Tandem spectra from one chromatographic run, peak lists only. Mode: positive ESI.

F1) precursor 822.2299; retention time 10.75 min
{87.042, 149};{101.068, 68};
{117.090, 98};{158.961, 48};
{257.125, 48};{295.848, 68};
{337.108, 82};{491.918, 50};
{641.450, 49};{802.896, 350};
{803.136, 49};{803.220, 353};
{803.564, 315};{803.891, 71};
{818.257, 65};{818.585, 195};
{818.921, 94};{819.086, 98};
{819.580, 91};{819.897, 280};
{820.238, 351};{820.372, 42};
{820.562, 439};{822.219, 999}

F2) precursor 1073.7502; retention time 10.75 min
{81.034, 277};{87.043, 419};
{99.077, 187};{203.124, 303};
{328.216, 187};{489.242, 206};
{705.416, 239};{706.141, 180};
{735.384, 180};{803.204, 290};
{804.922, 200};{822.231, 232};
{823.561, 322};{853.606, 245};
{913.654, 219};{936.936, 187};
{982.568, 213};{988.681, 258};
{989.696, 264};{990.178, 329};
{1012.943, 193};{1023.708, 219};
{1041.633, 187};{1053.725, 548};
{1061.860, 290};{1071.260, 200};
{1071.755, 271};{1073.750, 999}

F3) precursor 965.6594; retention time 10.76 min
{87.038, 186};{367.230, 170};
{668.472, 112};{706.822, 124};
{707.149, 209};{730.934, 116};
{754.944, 105};{782.044, 132};
{802.881, 135};{803.217, 197};
{921.621, 170};{926.134, 139};
{928.065, 147};{935.702, 116};
{942.651, 155};{943.146, 120};
{944.211, 128};{961.174, 503};
{961.662, 728};{961.836, 170};
{962.157, 217};{962.328, 116};
{962.656, 352};{963.008, 112};
{963.150, 213};{963.180, 240};
{963.674, 484};{965.661, 999}

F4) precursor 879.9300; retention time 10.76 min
{87.043, 394};{90.974, 333};
{99.078, 280};{173.020, 280};
{175.131, 368};{200.124, 316};
{217.105, 438};{249.118, 280};
{354.226, 307};{365.140, 333};
{444.336, 280};{444.363, 280};
{649.217, 298};{706.144, 561};
{725.467, 350};{725.855, 342};
{821.892, 359};{845.106, 526};
{861.250, 999};{861.589, 438};
{864.585, 359};{876.118, 359};
{876.280, 350};{876.709, 342};
{877.609, 412};{877.674, 438};
{877.919, 972};{878.280, 298}

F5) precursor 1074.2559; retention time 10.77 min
{87.043, 636};{117.090, 833};
{145.081, 348};{200.119, 212};
{203.131, 711};{315.188, 235};
{337.104, 363};{365.143, 378};
{371.237, 212};{533.169, 220};
{563.386, 220};{679.479, 235};
{737.370, 257};{803.211, 220};
{803.923, 295};{806.579, 303};
{853.578, 257};{946.999, 227};
{1029.716, 250};{1034.676, 242};
{1047.732, 318};{1049.220, 235};
{1052.718, 999};{1053.229, 522};
{1070.747, 454};{1071.269, 333};
{1071.787, 424};{1074.251, 992}

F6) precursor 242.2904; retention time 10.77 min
{85.099, 999};{107.964, 255};
{133.997, 255};{172.979, 267};
{187.018, 221}

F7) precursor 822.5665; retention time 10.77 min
{87.045, 113};{175.133, 72};
{197.111, 67};{267.190, 66};
{331.225, 75};{337.102, 59};
{460.655, 63};{466.810, 70};
{505.336, 96};{706.837, 72};
{787.565, 79};{788.571, 60};
{797.580, 62};{802.209, 64};
{802.885, 178};{803.222, 267};
{803.560, 333};{803.889, 193};
{807.236, 63};{819.271, 135};
{819.618, 109};{819.903, 312};
{820.088, 64};{820.236, 573};
{820.571, 744};{820.914, 297};
{821.053, 138};{822.570, 999}

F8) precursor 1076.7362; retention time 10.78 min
{87.042, 62};{198.123, 33};
{203.127, 25};{233.173, 28};
{291.215, 33};{393.241, 24};
{451.333, 24};{591.365, 36};
{785.681, 27};{864.082, 27};
{969.680, 24};{989.635, 24};
{989.682, 36};{1002.208, 30};
{1047.746, 41};{1048.210, 30};
{1048.713, 47};{1052.717, 43};
{1053.227, 48};{1053.725, 60};
{1054.739, 39};{1073.245, 195};
{1073.607, 24};{1073.750, 277};
{1074.252, 179};{1074.754, 140};
{1074.828, 54};{1076.728, 999}

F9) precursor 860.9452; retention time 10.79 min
{87.043, 195};{389.249, 240};
{409.270, 375};{438.287, 266};
{447.292, 339};{467.312, 301};
{496.843, 327};{525.362, 240};
{554.376, 170};{583.393, 183};
{583.895, 429};{612.407, 230};
{670.953, 205};{728.493, 186};
{737.505, 195};{738.503, 205};
{795.581, 198};{796.546, 179};
{802.877, 375};{803.226, 355};
{803.559, 493};{803.868, 183};
{853.579, 327};{857.633, 215};
{858.069, 259};{858.570, 278};
{858.969, 250};{859.272, 999}

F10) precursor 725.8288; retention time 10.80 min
{87.041, 70};{99.081, 40};
{101.092, 29};{117.089, 47};
{175.131, 36};{186.122, 50};
{200.120, 38};{203.127, 34};
{215.144, 34};{233.174, 44};
{244.166, 32};{325.220, 35};
{337.102, 33};{409.255, 29};
{467.316, 29};{505.327, 41};
{621.410, 35};{685.436, 396};
{686.436, 138};{687.436, 45};
{706.822, 30};{722.505, 62};
{723.164, 86};{723.494, 171};
{723.835, 145};{724.097, 33};
{724.181, 109};{725.829, 999}

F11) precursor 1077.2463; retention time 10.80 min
{87.043, 74};{1048.716, 43};
{1052.714, 91};{1053.232, 58};
{1073.241, 112};{1073.740, 187};
{1074.247, 154};{1074.760, 112};
{1075.277, 90};{1075.530, 49};
{1075.724, 999};{1077.245, 906}

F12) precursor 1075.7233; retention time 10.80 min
{87.042, 164};{99.083, 28};
{159.139, 33};{226.953, 28};
{320.219, 30};{358.920, 32};
{515.323, 36};{585.426, 30};
{679.461, 46};{763.006, 36};
{763.482, 30};{795.537, 28};
{806.523, 31};{809.228, 34};
{850.608, 28};{988.687, 28};
{996.188, 28};{1005.671, 38};
{1048.274, 48};{1052.707, 80};
{1053.232, 67};{1053.730, 89};
{1068.093, 33};{1071.758, 45};
{1073.253, 183};{1073.743, 229};
{1074.089, 30};{1075.730, 999}

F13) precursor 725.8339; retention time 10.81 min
{81.028, 50};{87.042, 45};
{99.079, 47};{101.095, 19};
{117.092, 34};{175.135, 26};
{215.146, 31};{229.141, 20};
{233.175, 36};{273.184, 27};
{305.872, 25};{325.218, 22};
{363.912, 28};{447.290, 24};
{505.337, 34};{554.377, 20};
{563.376, 22};{679.457, 20};
{685.435, 149};{686.440, 102};
{706.482, 22};{722.860, 19};
{723.169, 62};{723.499, 139};
{723.841, 117};{724.178, 137};
{724.278, 20};{725.831, 999}

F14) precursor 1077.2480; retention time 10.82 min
{87.043, 107};{157.111, 40};
{261.170, 31};{337.103, 32};
{389.256, 49};{587.610, 29};
{621.421, 37};{1048.252, 71};
{1052.731, 61};{1053.231, 46};
{1053.752, 35};{1073.240, 79};
{1073.739, 89};{1074.152, 29};
{1074.272, 135};{1074.751, 138};
{1075.277, 51};{1075.594, 35};
{1075.733, 689};{1077.247, 999}

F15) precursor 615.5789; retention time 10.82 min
{87.041, 34};{158.965, 29};
{173.118, 47};{203.126, 50};
{222.981, 47};{283.080, 31};
{311.180, 31};{317.209, 29};
{337.106, 54};{378.258, 32};
{413.288, 31};{515.327, 47};
{518.337, 47};{550.024, 52};
{551.371, 54};{560.414, 38};
{569.385, 43};{582.866, 72};
{597.426, 44};{598.600, 40};
{611.899, 122};{611.964, 47};
{612.394, 149};{612.884, 86};
{612.924, 101};{613.357, 46};
{613.422, 127};{615.581, 999}

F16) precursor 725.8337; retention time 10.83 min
{87.043, 67};{99.079, 32};
{101.092, 24};{117.088, 32};
{186.123, 46};{200.122, 28};
{233.172, 20};{244.165, 29};
{267.177, 24};{306.207, 21};
{325.219, 26};{409.269, 20};
{438.288, 28};{467.313, 27};
{525.342, 21};{554.376, 21};
{554.873, 19};{685.434, 134};
{686.439, 95};{687.445, 20};
{722.520, 27};{723.159, 63};
{723.501, 76};{723.603, 19};
{723.840, 118};{724.181, 111};
{725.831, 999}

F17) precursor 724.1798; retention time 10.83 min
{81.029, 159};{87.041, 216};
{99.077, 183};{115.076, 109};
{117.091, 148};{175.131, 266};
{186.121, 143};{247.829, 135};
{267.172, 89};{325.219, 117};
{331.213, 118};{389.251, 85};
{438.288, 86};{467.313, 106};
{525.356, 205};{554.384, 107};
{679.468, 94};{685.435, 999};
{686.441, 297};{721.508, 153};
{722.514, 152};{724.173, 426}

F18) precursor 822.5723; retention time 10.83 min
{87.043, 38};{215.145, 52};
{261.160, 38};{337.102, 51};
{389.254, 36};{409.274, 69};
{417.253, 46};{466.318, 39};
{554.370, 58};{690.486, 42};
{737.017, 39};{772.656, 37};
{786.539, 40};{802.551, 37};
{802.872, 96};{803.213, 183};
{803.557, 96};{818.570, 38};
{818.910, 41};{819.484, 44};
{819.548, 38};{819.603, 40};
{819.903, 111};{820.241, 164};
{820.577, 212};{820.902, 158};
{821.061, 70};{822.566, 999}

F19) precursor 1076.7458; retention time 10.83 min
{87.039, 39};{99.082, 25};
{115.074, 22};{192.891, 21};
{203.128, 27};{277.011, 21};
{443.280, 22};{680.472, 46};
{689.483, 22};{737.505, 22};
{829.025, 21};{916.369, 22};
{920.358, 23};{965.222, 22};
{969.675, 33};{1027.723, 26};
{1032.161, 22};{1048.206, 26};
{1052.719, 58};{1053.223, 31};
{1053.743, 37};{1054.224, 26};
{1072.303, 21};{1073.238, 93};
{1073.760, 142};{1074.252, 104};
{1074.773, 138};{1076.745, 999}

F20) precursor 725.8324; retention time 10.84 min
{87.040, 19};{99.078, 16};
{101.095, 21};{117.091, 39};
{215.142, 17};{229.142, 20};
{247.824, 18};{287.191, 18};
{305.871, 25};{344.899, 18};
{364.246, 16};{389.256, 21};
{467.301, 24};{505.337, 17};
{603.399, 16};{621.424, 17};
{679.463, 21};{685.433, 124};
{686.438, 58};{687.446, 16};
{706.162, 16};{723.170, 45};
{723.501, 47};{723.846, 51};
{723.985, 19};{724.114, 18};
{724.177, 87};{725.831, 999}

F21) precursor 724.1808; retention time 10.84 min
{81.029, 195};{87.042, 352};
{117.088, 211};{175.131, 147};
{215.142, 268};{244.164, 223};
{305.871, 257};{306.205, 218};
{313.199, 142};{337.102, 154};
{389.248, 251};{400.256, 198};
{409.262, 193};{438.290, 163};
{447.290, 282};{466.295, 195};
{487.330, 161};{496.333, 163};
{496.820, 140};{554.367, 195};
{621.410, 190};{679.454, 345};
{685.434, 999};{686.434, 464};
{720.499, 181};{721.501, 315};
{722.499, 179};{724.174, 673}

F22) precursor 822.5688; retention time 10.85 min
{81.030, 70};{87.041, 56};
{117.089, 49};{186.131, 61};
{247.828, 69};{255.158, 50};
{264.209, 40};{287.186, 58};
{337.093, 44};{581.907, 43};
{606.509, 42};{726.152, 73};
{756.497, 49};{802.883, 208};
{803.230, 103};{803.550, 113};
{803.874, 57};{806.576, 44};
{818.577, 56};{819.633, 59};
{819.887, 200};{820.237, 217};
{820.490, 56};{820.574, 170};
{820.871, 96};{820.925, 187};
{821.053, 118};{822.560, 999}

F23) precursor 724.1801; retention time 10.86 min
{81.029, 242};{87.044, 306};
{99.079, 234};{115.073, 152};
{117.091, 551};{157.096, 174};
{175.133, 223};{267.179, 244};
{305.869, 437};{345.236, 156};
{389.250, 324};{467.309, 195};
{506.335, 184};{525.860, 169};
{563.373, 405};{621.414, 249};
{679.461, 223};{680.459, 178};
{685.437, 999};{686.433, 276};
{718.499, 165};{720.506, 169};
{721.496, 176};{722.513, 236};
{724.174, 729}

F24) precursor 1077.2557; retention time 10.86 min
{87.042, 42};{157.122, 25};
{175.130, 21};{337.111, 25};
{564.383, 33};{679.453, 22};
{726.160, 18};{737.531, 25};
{795.556, 41};{802.562, 22};
{864.744, 22};{909.608, 30};
{912.630, 20};{974.179, 23};
{1046.714, 19};{1048.256, 37};
{1052.733, 32};{1053.220, 34};
{1053.762, 20};{1073.266, 41};
{1073.755, 91};{1074.283, 83};
{1074.672, 30};{1074.778, 94};
{1075.090, 20};{1075.287, 81};
{1075.726, 309};{1077.249, 999}

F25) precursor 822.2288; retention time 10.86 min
{81.028, 110};{83.079, 42};
{87.043, 83};{197.111, 50};
{213.112, 55};{351.227, 48};
{371.240, 56};{409.273, 80};
{438.791, 61};{457.287, 42};
{487.325, 70};{489.805, 56};
{505.339, 83};{563.386, 45};
{679.451, 63};{725.839, 95};
{743.013, 69};{786.552, 43};
{797.816, 42};{802.881, 153};
{803.234, 188};{818.264, 44};
{818.537, 100};{819.904, 251};
{820.143, 45};{820.233, 179};
{820.575, 234};{822.233, 999}

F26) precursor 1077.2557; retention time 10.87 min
{81.032, 18};{87.044, 30};
{117.089, 34};{505.336, 46};
{563.375, 23};{679.466, 22};
{737.512, 21};{795.547, 38};
{796.552, 30};{799.772, 18};
{854.599, 22};{860.928, 16};
{900.969, 16};{912.632, 19};
{969.679, 19};{1052.729, 40};
{1064.709, 17};{1067.479, 17};
{1073.265, 21};{1073.732, 28};
{1073.781, 29};{1074.253, 67};
{1074.664, 16};{1074.772, 145};
{1075.283, 72};{1075.640, 24};
{1075.732, 246};{1077.254, 999}

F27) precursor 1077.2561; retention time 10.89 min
{117.089, 28};{157.109, 21};
{175.138, 23};{197.116, 24};
{447.309, 33};{623.413, 27};
{664.957, 23};{679.468, 23};
{725.524, 19};{737.514, 24};
{738.435, 19};{796.546, 22};
{853.593, 31};{911.617, 24};
{928.082, 19};{969.680, 34};
{1029.746, 25};{1063.024, 21};
{1073.310, 30};{1073.745, 37};
{1074.269, 104};{1074.774, 215};
{1074.987, 19};{1075.279, 115};
{1075.344, 25};{1075.406, 25};
{1075.743, 225};{1077.253, 999}

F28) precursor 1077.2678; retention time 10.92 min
{117.094, 125};{157.102, 122};
{175.131, 329};{302.973, 107};
{371.227, 154};{389.248, 193};
{447.298, 183};{505.333, 240};
{563.364, 236};{603.327, 140};
{640.357, 115};{662.131, 107};
{729.100, 107};{737.504, 315};
{795.557, 279};{796.546, 140};
{854.621, 143};{1002.519, 133};
{1011.711, 129};{1029.771, 107};
{1068.719, 111};{1073.224, 158};
{1073.752, 405};{1074.276, 813};
{1074.765, 537};{1075.282, 741};
{1075.408, 118};{1075.719, 999}

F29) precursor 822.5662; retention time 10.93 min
{87.044, 70};{101.092, 40};
{117.092, 36};{226.953, 41};
{313.197, 37};{325.220, 37};
{409.271, 45};{438.286, 32};
{447.284, 36};{451.277, 38};
{496.341, 33};{525.345, 53};
{563.372, 38};{583.391, 33};
{615.576, 38};{661.451, 34};
{725.842, 33};{795.542, 46};
{802.904, 64};{803.230, 69};
{819.896, 62};{819.932, 42};
{820.233, 75};{820.252, 77};
{820.571, 265};{820.663, 66};
{820.916, 197};{822.570, 999}

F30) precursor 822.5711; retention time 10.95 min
{87.042, 50};{175.137, 32};
{251.187, 28};{260.043, 26};
{306.213, 26};{337.099, 27};
{371.243, 28};{409.264, 49};
{429.281, 32};{437.288, 29};
{496.331, 55};{525.351, 45};
{563.377, 30};{583.400, 31};
{759.023, 32};{795.539, 32};
{802.875, 48};{803.223, 69};
{803.908, 30};{815.241, 55};
{815.919, 27};{818.617, 28};
{819.895, 69};{820.233, 70};
{820.580, 217};{820.914, 169};
{821.067, 46};{822.570, 999}

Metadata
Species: Homo sapiens
Instrument: maXis
Study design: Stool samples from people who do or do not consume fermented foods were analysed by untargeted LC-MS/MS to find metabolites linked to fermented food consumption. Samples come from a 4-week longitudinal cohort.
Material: feces
Data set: Danone fermentation study
MassIVE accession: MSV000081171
